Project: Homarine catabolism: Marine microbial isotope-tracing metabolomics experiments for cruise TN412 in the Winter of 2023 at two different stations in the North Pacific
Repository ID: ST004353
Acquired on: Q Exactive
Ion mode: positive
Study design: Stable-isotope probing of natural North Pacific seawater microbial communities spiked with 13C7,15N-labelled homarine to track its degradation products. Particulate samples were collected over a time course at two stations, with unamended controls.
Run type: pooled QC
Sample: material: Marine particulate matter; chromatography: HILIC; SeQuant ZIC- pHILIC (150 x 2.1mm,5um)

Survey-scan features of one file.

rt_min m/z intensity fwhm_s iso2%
10.05 141.066 9.7e4 5 -
10.05 236.114 9.6e4 7 -
10.05 111.067 9.4e4 7 -
10.05 195.124 9.3e4 7 -
10.05 216.124 8.9e4 5 -
10.05 158.092 8.8e4 5 -
10.05 174.077 8.8e4 5 -
10.05 244.118 8.7e4 9 -
10.05 139.087 8.6e4 6 -
10.05 233.113 8.6e4 10 -
10.05 219.099 8.5e4 6 -
10.05 99.092 8.5e4 9 -
10.05 204.124 8.3e4 5 -
10.05 247.130 8.0e4 5 -
10.05 177.077 7.5e4 5 -
10.05 235.130 7.1e4 6 -
10.05 185.103 6.7e4 5 -
10.05 221.114 6.7e4 5 -
10.05 231.135 6.7e4 5 -
10.05 250.130 6.4e4 5 -
10.05 196.108 6.0e4 5 -
10.05 114.055 5.9e4 5 -
10.05 215.103 5.6e4 5 -
10.05 125.090 5.4e4 17 -
10.05 72.045 5.1e4 10 -
10.05 126.041 5.0e4 50 -
10.05 194.093 5.0e4 5 -
10.05 248.114 4.5e4 5 -
10.05 64.016 4.5e4 124 -
10.05 228.123 4.4e4 6 -
10.05 71.061 4.3e4 5 -
10.05 226.108 4.3e4 75 -
10.05 186.124 4.2e4 8 -
10.05 109.102 3.5e4 33 -
10.05 183.160 3.5e4 60 -
10.07 74.061 2.0e5 68 -
10.07 84.012 1.4e5 39 -
10.07 227.018 3.7e4 18 -
10.07 259.008 3.7e4 21 -
10.08 141.077 2.3e5 6 -
10.08 165.077 2.0e5 6 -
10.08 108.056 1.6e5 7 -
10.08 96.056 1.1e5 6 -
10.08 142.061 1.1e5 6 -
10.08 277.089 1.1e5 12 -
10.08 269.011 6.9e4 23 -
10.08 139.061 4.9e4 5 -
10.08 115.050 4.7e4 7 -
10.08 155.982 4.1e4 20 -
10.08 222.112 3.7e4 44 -
10.08 216.006 3.3e4 18 -
10.10 109.076 1.5e5 7 -
10.10 165.114 1.4e5 7 -
10.10 223.987 4.2e4 14 -
10.10 138.974 3.9e4 9 -
10.10 179.997 3.7e4 15 -
10.10 245.186 3.7e4 14 -
10.10 93.045 3.2e4 7 -
10.11 143.082 3.2e5 13 -
10.11 165.067 2.2e5 96 -
10.11 133.099 1.4e5 12 -
10.13 166.086 2.6e5 13 -
10.13 183.028 1.6e5 20 -
10.13 67.055 4.6e4 73 -
10.14 139.018 1.7e5 54 -
10.14 312.040 1.4e5 27 -
10.14 272.134 4.8e4 11 -
10.16 113.109 1.1e5 6 -
10.16 240.022 9.9e4 22 -
10.16 324.077 5.6e4 34 -
10.16 203.053 3.4e4 11 -
10.16 199.180 3.3e4 98 -
10.17 95.050 8.6e4 17 -
10.17 102.022 8.3e4 53 -
10.17 143.030 3.6e4 59 -
10.17 102.128 3.4e4 44 -
10.17 151.035 3.4e4 47 -
10.17 157.970 3.2e4 8 -
10.19 86.061 2.7e5 21 -
10.19 187.144 3.6e4 23 -
10.21 198.997 1.2e5 14 72
10.21 94.546 9.6e4 6 -
10.21 151.042 7.7e4 12 -
10.21 134.109 7.1e4 13 -
10.21 290.269 3.9e4 17 -
10.21 107.061 3.6e4 6 -
10.22 182.081 1.4e5 20 -
10.22 81.045 1.0e5 45 -
10.22 165.055 5.7e4 13 -
10.24 259.987 4.2e4 12 -
10.24 256.987 3.4e4 9 -
10.25 95.061 3.7e5 8 -
10.25 99.056 3.5e5 6 -
10.25 85.077 3.3e5 5 -
10.25 141.077 3.3e5 6 -
10.25 167.093 3.1e5 6 -
10.25 149.082 3.1e5 5 -
10.25 170.092 3.1e5 6 -
10.25 194.104 2.8e5 6 -
10.25 156.077 2.8e5 6 -
10.25 116.082 2.8e5 5 -
10.25 163.098 2.8e5 5 -
10.25 125.071 2.8e5 5 -
10.25 169.108 2.8e5 5 -
10.25 138.066 2.7e5 5 -
10.25 165.077 2.7e5 6 -
10.25 152.082 2.6e5 4 -
10.25 208.119 2.5e5 6 -
10.25 100.051 2.5e5 6 -
10.25 111.056 2.4e5 4 -
10.25 114.066 2.3e5 6 -
10.25 128.082 2.3e5 4 -
10.25 176.093 2.2e5 4 -
10.25 193.108 2.2e5 6 -
10.25 175.098 2.2e5 6 -
10.25 131.082 2.2e5 6 -
10.25 181.108 2.2e5 6 -
10.25 108.056 2.2e5 4 -
10.25 178.109 2.2e5 6 -
10.25 130.098 2.1e5 6 -
10.25 89.071 2.1e5 4 -
10.25 111.092 2.0e5 5 -
10.25 166.098 2.0e5 4 -
10.25 100.040 2.0e5 5 -
10.25 115.087 1.9e5 5 -
10.25 220.119 1.9e5 6 -
10.25 139.098 1.8e5 6 -
10.25 113.082 1.8e5 6 -
10.25 127.087 1.8e5 5 -
10.25 206.104 1.8e5 6 -
10.25 161.082 1.7e5 6 -
10.25 145.097 1.7e5 6 -
10.25 202.109 1.7e5 6 -
10.25 126.103 1.7e5 6 -
10.25 217.120 1.7e5 6 -
10.25 197.103 1.7e5 6 -
10.25 165.114 1.7e5 4 -
10.25 171.088 1.7e5 6 -
10.25 142.061 1.7e5 6 -
10.25 109.076 1.6e5 6 -
10.25 138.103 1.6e5 6 -
10.25 87.092 1.5e5 5 -
10.25 195.088 1.5e5 5 -
10.25 150.103 1.5e5 6 -
10.25 191.093 1.5e5 6 -
10.25 164.082 1.5e5 6 -
10.25 211.119 1.5e5 7 -
10.25 168.113 1.4e5 6 -
10.25 209.103 1.4e5 6 -
10.25 146.076 1.4e5 6 -
10.25 146.092 1.4e5 6 -
10.25 205.108 1.4e5 6 -
10.25 177.114 1.4e5 6 -
10.25 178.098 1.3e5 6 -
10.25 124.051 1.3e5 4 -
10.25 168.077 1.3e5 6 -
10.25 142.097 1.3e5 5 -
10.25 141.066 1.2e5 6 -
10.25 218.104 1.2e5 8 -
10.25 158.092 1.2e5 6 -
10.25 87.056 1.2e5 8 -
10.25 138.077 1.2e5 6 -
10.25 173.082 1.2e5 6 -
10.25 152.093 1.2e5 6 -
10.25 144.077 1.1e5 6 -
10.25 196.119 1.1e5 6 -
10.25 184.108 1.1e5 6 -
10.25 148.087 1.1e5 7 -
10.25 183.124 1.1e5 6 -
10.25 188.092 1.1e5 8 -
10.25 204.124 1.0e5 9 -
10.25 183.088 1.0e5 6 -
10.25 216.124 9.9e4 5 -
10.25 219.099 9.8e4 6 -
10.25 172.108 9.5e4 6 -
10.25 180.088 9.4e4 9 -
10.25 247.130 9.3e4 6 -
10.25 221.114 9.3e4 5 -
10.25 189.113 9.3e4 9 -
10.25 192.124 9.2e4 6 -
10.25 223.119 9.1e4 5 -
10.25 85.040 8.6e4 7 -
10.25 139.087 8.6e4 6 -
10.25 123.055 8.5e4 9 -
10.25 187.098 8.4e4 6 -
10.25 185.103 8.4e4 6 -
10.25 177.077 8.4e4 6 -
10.25 135.067 8.3e4 6 -
10.25 233.113 8.2e4 7 -
10.25 195.124 8.2e4 8 -
10.25 150.066 8.2e4 6 -
10.25 199.119 8.2e4 6 -
10.25 234.135 8.2e4 12 -
10.25 114.055 8.0e4 6 -
10.25 224.114 7.5e4 6 -
10.25 127.050 7.5e4 9 -
10.25 153.114 7.2e4 6 -
10.25 235.130 7.2e4 7 -
10.25 71.061 6.8e4 7 -
10.25 222.135 6.8e4 9 -
10.25 250.129 6.8e4 16 -
10.25 210.099 6.8e4 5 -
10.25 139.061 6.6e4 6 -
10.25 150.078 6.1e4 6 -
10.25 69.045 5.9e4 21 -
10.25 219.135 5.6e4 6 -
10.25 173.103 5.4e4 6 -
10.25 136.076 5.4e4 25 -
10.25 130.061 5.3e4 8 -
10.25 100.087 5.3e4 6 -
10.25 251.125 4.8e4 6 -
10.25 203.093 4.7e4 7 -
10.25 120.056 4.7e4 10 -
10.25 129.077 4.5e4 7 -
10.25 138.056 4.4e4 8 -
10.25 91.051 3.8e4 11 -
10.25 93.045 3.3e4 7 -
10.27 142.054 8.5e4 7 -
10.27 257.989 4.1e4 12 -
10.28 148.043 5.7e4 13 -
10.31 115.095 3.2e4 14 -
10.33 113.110 1.2e5 22 -
10.33 292.888 6.5e4 13 -
10.33 213.094 5.4e4 33 -
10.33 203.043 4.8e4 16 -
10.33 112.050 3.3e4 12 -
10.34 100.025 3.3e5 23 -
10.34 166.046 2.7e5 116 -
10.34 294.885 8.7e4 19 -
10.34 176.128 8.6e4 14 -
10.34 198.965 7.0e4 23 -
10.34 157.939 4.9e4 23 -
10.34 142.054 3.5e4 21 -
10.34 218.960 3.2e4 11 -
10.36 233.124 6.4e4 10 -
10.36 200.962 5.0e4 27 -
10.36 301.906 3.2e4 13 -
10.37 265.929 6.0e4 14 -
10.37 234.185 4.0e4 56 -
10.39 93.070 1.1e5 233 -
10.39 138.058 7.2e4 12 -
10.39 168.044 6.1e4 65 -
10.39 290.930 5.5e4 13 -
10.39 134.641 4.4e4 7 -
10.39 73.029 4.2e4 10 -
10.39 189.123 4.0e4 28 -
10.39 295.886 3.3e4 7 -
10.40 94.546 1.1e5 15 -
10.40 296.882 6.4e4 21 -
10.40 267.927 3.4e4 9 -
10.40 140.107 3.4e4 18 -
10.42 136.047 3.4e5 12 -
10.42 63.027 2.0e5 10 -
10.42 206.139 5.6e4 18 -
10.42 91.042 4.5e4 34 -
10.42 168.052 3.5e4 13 -
10.42 61.011 3.4e4 8 -
10.43 163.092 1.1e5 10 -
10.43 178.123 8.1e4 38 -
10.43 167.106 8.1e4 13 -
10.43 223.063 6.4e4 8 -
10.43 128.057 4.9e4 12 -
10.43 161.092 4.8e4 14 -
10.43 293.923 3.9e4 31 -
10.43 199.169 3.4e4 18 -
10.43 263.932 3.4e4 27 -
10.43 125.108 3.3e4 25 -
10.45 169.106 1.6e5 9 -
10.47 82.538 1.8e5 67 -
10.47 160.133 1.7e5 12 -
10.47 168.109 6.6e4 12 -
10.47 117.991 6.3e4 12 -
10.47 151.083 5.8e4 8 -
10.47 130.086 3.3e4 51 -
10.47 161.100 3.3e4 9 -
10.48 174.113 7.7e4 25 -
10.48 168.103 4.8e4 8 -
10.48 159.936 4.1e4 27 -
10.48 125.020 3.9e4 85 -
10.48 215.088 3.5e4 5 -
10.50 97.076 1.9e5 6 -
10.50 271.129 1.5e5 13 -
10.50 191.074 7.1e4 13 -
10.50 142.061 4.1e4 12 -
10.50 164.089 3.6e4 6 -
10.50 112.051 3.3e4 12 -
10.50 105.045 3.2e4 21 -
10.53 112.087 3.7e5 5 -
10.53 101.071 2.4e5 5 -
10.53 140.082 2.0e5 5 -
10.53 137.082 1.7e5 7 -
10.53 123.067 1.2e5 7 -
10.53 138.066 8.5e4 9 -
10.53 152.082 5.8e4 8 -
10.53 146.058 5.7e4 11 -
10.53 128.082 4.4e4 11 -
10.56 237.146 6.6e4 11 -
10.56 130.063 3.9e4 9 -
10.57 95.050 9.1e4 17 -
10.57 112.062 4.6e4 6 -
10.57 148.097 4.4e4 20 -
10.57 182.094 3.9e4 11 -
10.57 168.069 3.2e4 37 -
10.60 94.546 1.1e5 20 -
10.60 193.089 9.2e4 10 -
10.62 198.185 4.1e4 30 -
10.64 82.538 2.1e5 6 -
10.64 266.914 3.3e4 26 -
10.64 204.053 3.2e4 25 -
10.70 95.050 8.3e4 8 -
10.70 228.232 4.0e4 25 -
10.71 189.076 1.1e5 8 -
10.73 223.063 1.2e5 8 -
10.73 165.058 4.2e4 15 -
10.74 113.109 1.2e5 8 -
10.76 96.089 2.3e5 201 -
10.79 100.076 1.4e5 98 -
10.81 85.077 1.8e5 5 -
10.81 61.040 1.5e5 11 -
10.81 113.071 1.5e5 6 -
10.81 117.066 1.3e5 6 -
10.81 136.087 1.2e5 6 -
10.81 87.092 1.1e5 6 -
10.81 115.087 1.0e5 4 -
10.81 89.071 8.7e4 6 -
10.81 100.051 7.6e4 6 -
10.81 87.056 6.9e4 6 -
10.81 255.107 6.8e4 8 -
10.81 103.087 6.6e4 8 -
10.81 151.042 4.4e4 10 -
10.81 195.123 3.6e4 13 -
10.81 150.066 3.6e4 6 -
10.81 312.547 3.5e4 5 -
10.81 234.134 3.3e4 6 -
10.82 97.077 3.1e5 6 -
10.82 140.082 2.7e5 6 -
10.82 203.097 1.1e5 8 -
10.82 166.053 7.8e4 10 -
10.82 195.076 7.4e4 10 -
10.82 165.114 5.5e4 9 -
10.82 114.128 4.6e4 48 -
10.82 199.169 3.2e4 12 -
10.84 110.072 2.3e5 6 -
10.84 122.071 1.9e5 6 -
10.84 272.134 1.2e5 8 -
10.84 126.066 1.2e5 6 -
10.84 123.067 1.0e5 8 -
10.84 127.087 8.4e4 5 -
10.84 128.082 7.6e4 5 -
10.84 220.119 5.0e4 4 -
10.84 148.087 4.9e4 9 -
10.84 183.087 4.3e4 15 -
10.84 265.177 4.3e4 22 -
10.84 96.056 3.5e4 29 -
10.85 149.063 8.0e4 10 -
10.85 266.160 5.3e4 10 -
10.87 159.076 1.2e5 9 -
10.87 95.050 9.3e4 8 -
10.87 176.092 6.7e4 11 -
10.88 115.958 6.1e4 32 -
10.90 87.045 3.2e4 12 -
10.91 95.044 1.3e5 55 -
10.93 113.110 1.2e5 24 -
10.93 61.040 1.1e5 7 -
10.93 95.050 7.0e4 4 -
10.93 216.095 5.1e4 14 -
10.93 213.094 4.1e4 18 -
10.98 205.986 7.0e4 35 -
10.98 190.144 3.3e4 10 -
10.99 95.050 6.7e4 6 -
11.01 90.055 1.3e5 7 -
11.01 101.071 1.3e5 4 -
11.01 112.087 1.3e5 4 -
11.01 97.076 1.1e5 4 -
11.02 156.033 6.8e4 13 -
11.02 289.139 6.3e4 12 -
11.02 204.123 3.4e4 13 -
11.08 472.555 8.5e4 6 -
11.08 134.081 5.3e4 8 -
11.08 204.053 4.1e4 43 -
11.08 185.981 4.0e4 23 -
11.10 473.553 1.1e5 9 -
11.10 195.010 8.0e4 36 -
11.10 416.556 6.5e4 19 -
11.10 103.051 5.2e4 34 -
11.10 525.558 4.5e4 15 -
11.11 247.058 1.8e5 9 -
11.11 95.050 9.9e4 14 -
11.11 664.058 9.3e4 23 -
11.11 394.049 5.9e4 9 -
11.11 558.051 5.3e4 28 -
11.11 526.557 4.6e4 30 -
11.11 422.548 3.9e4 6 -
11.13 183.983 1.0e5 39 -
11.13 153.984 9.9e4 48 -
11.13 611.054 7.4e4 21 -
11.13 421.549 7.2e4 21 -
11.13 98.985 4.6e4 10 -
11.13 819.073 4.6e4 15 -
11.13 821.069 4.3e4 18 -
